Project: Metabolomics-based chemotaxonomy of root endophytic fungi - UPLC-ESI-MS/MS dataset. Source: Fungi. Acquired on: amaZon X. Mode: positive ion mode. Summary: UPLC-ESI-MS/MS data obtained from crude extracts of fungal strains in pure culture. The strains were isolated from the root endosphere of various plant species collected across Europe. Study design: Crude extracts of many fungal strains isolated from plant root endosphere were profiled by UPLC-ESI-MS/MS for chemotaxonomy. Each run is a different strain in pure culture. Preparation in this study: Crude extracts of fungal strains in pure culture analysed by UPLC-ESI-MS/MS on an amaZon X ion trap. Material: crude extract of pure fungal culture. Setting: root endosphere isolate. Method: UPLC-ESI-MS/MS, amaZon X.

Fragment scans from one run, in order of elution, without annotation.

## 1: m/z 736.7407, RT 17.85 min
• 254.0775 → 3,
• 267.0859 → 4,
• 269.0643 → 12,
• 367.3451 → 3,
• 394.2214 → 3,
• 436.2125 → 4,
• 478.1877 → 4,
• 480.2655 → 100,
• 481.2653 → 25,
• 482.3224 → 3,
• 690.3329 → 4,
• 716.4803 → 4,
• 717.3311 → 4,
• 718.4950 → 23,
• 719.4425 → 4

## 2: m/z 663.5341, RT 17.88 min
• 336.1961 → 4,
• 449.2013 → 8,
• 450.1617 → 3,
• 495.2195 → 11,
• 496.1732 → 4,
• 549.2708 → 21,
• 550.2389 → 4,
• 551.2711 → 45,
• 552.2640 → 30,
• 553.2231 → 5,
• 607.3346 → 100,
• 608.2936 → 30,
• 647.3646 → 3

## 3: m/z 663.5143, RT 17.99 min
• 336.0825 → 4,
• 495.2307 → 18,
• 496.2723 → 4,
• 549.2275 → 12,
• 550.2291 → 3,
• 551.2341 → 50,
• 552.2645 → 20,
• 553.2562 → 5,
• 607.3164 → 100,
• 608.2606 → 39,
• 647.3341 → 4

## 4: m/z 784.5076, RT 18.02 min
• 409.3653 → 36,
• 511.2216 → 100,
• 512.2758 → 41,
• 513.2911 → 33,
• 593.8342 → 40,
• 608.8981 → 44,
• 725.8175 → 44,
• 744.3343 → 37,
• 748.9303 → 34,
• 749.3761 → 64,
• 756.7346 → 52,
• 761.4933 → 33,
• 762.8936 → 44,
• 763.6169 → 32,
• 764.9446 → 32,
• 766.1822 → 59,
• 767.3340 → 38,
• 768.0247 → 33

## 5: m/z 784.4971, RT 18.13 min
• 480.1791 → 50,
• 511.2163 → 100,
• 593.8280 → 65,
• 676.4914 → 52,
• 684.6959 → 54,
• 686.3348 → 55,
• 691.4915 → 54,
• 724.5086 → 52,
• 725.3605 → 51,
• 727.4718 → 65,
• 736.3260 → 64,
• 738.5107 → 78,
• 746.3668 → 49,
• 765.3889 → 59,
• 770.4598 → 58,
• 774.1508 → 62,
• 776.4287 → 55,
• 782.3554 → 74

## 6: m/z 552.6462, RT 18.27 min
• 359.8999 → 11,
• 361.8800 → 100,
• 362.8709 → 11,
• 471.6780 → 13,
• 472.6968 → 8,
• 473.1281 → 8,
• 474.6591 → 8,
• 491.2276 → 14,
• 491.5063 → 11,
• 491.9930 → 9,
• 492.3948 → 17,
• 492.8904 → 10,
• 493.2787 → 11,
• 494.4831 → 9,
• 523.0586 → 9,
• 523.3913 → 9,
• 523.7932 → 11,
• 524.0546 → 7

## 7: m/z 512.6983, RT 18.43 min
• 472.3909 → 47,
• 473.0379 → 60,
• 473.9905 → 46,
• 474.4023 → 44,
• 480.9514 → 44,
• 484.4555 → 75,
• 485.1079 → 57,
• 485.5814 → 74,
• 486.4826 → 48,
• 491.4030 → 92,
• 492.5327 → 100,
• 492.8762 → 44,
• 493.3595 → 62,
• 494.0861 → 70,
• 494.7957 → 83,
• 495.4287 → 64,
• 495.9589 → 47,
• 496.7135 → 47

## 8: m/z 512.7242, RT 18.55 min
• 455.0711 → 62,
• 474.9579 → 63,
• 475.9528 → 65,
• 484.6650 → 63,
• 485.1598 → 73,
• 486.1158 → 79,
• 487.4568 → 69,
• 491.1136 → 86,
• 491.8471 → 65,
• 492.3266 → 70,
• 492.7214 → 64,
• 493.0896 → 62,
• 494.4706 → 89,
• 494.8997 → 94,
• 495.3791 → 64,
• 495.8546 → 89,
• 505.3430 → 100,
• 512.7233 → 88

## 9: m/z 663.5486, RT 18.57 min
• 495.2467 → 11,
• 496.2148 → 7,
• 543.3393 → 3,
• 549.2474 → 7,
• 551.2861 → 63,
• 552.2635 → 23,
• 553.2906 → 4,
• 607.2794 → 100,
• 608.2823 → 36,
• 609.2610 → 8,
• 615.8824 → 3,
• 630.9673 → 4,
• 631.9606 → 3,
• 643.4261 → 4,
• 647.3703 → 18,
• 648.3665 → 10

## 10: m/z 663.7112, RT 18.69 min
• 495.2609 → 13,
• 496.2533 → 8,
• 549.3585 → 5,
• 550.7292 → 9,
• 551.2188 → 68,
• 552.2225 → 27,
• 553.3584 → 11,
• 564.7087 → 3,
• 588.0862 → 4,
• 607.3002 → 100,
• 608.2722 → 40,
• 609.2526 → 5,
• 631.0399 → 7,
• 641.5200 → 3,
• 647.3119 → 13,
• 648.3672 → 8,
• 649.3328 → 4

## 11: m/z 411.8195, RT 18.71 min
• 190.0771 → 6,
• 276.9374 → 24,
• 283.1808 → 13,
• 289.0239 → 7,
• 291.9707 → 6,
• 319.9448 → 10,
• 336.1091 → 7,
• 347.9329 → 34,
• 348.9348 → 5,
• 365.9747 → 8,
• 369.0692 → 6,
• 378.8747 → 5,
• 379.3226 → 5,
• 379.9259 → 100,
• 380.8961 → 14,
• 388.9874 → 6,
• 390.2014 → 5,
• 393.2977 → 7

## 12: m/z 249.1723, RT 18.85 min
• 189.0340 → 100,
• 190.0139 → 8,
• 217.0443 → 17,
• 231.0420 → 11
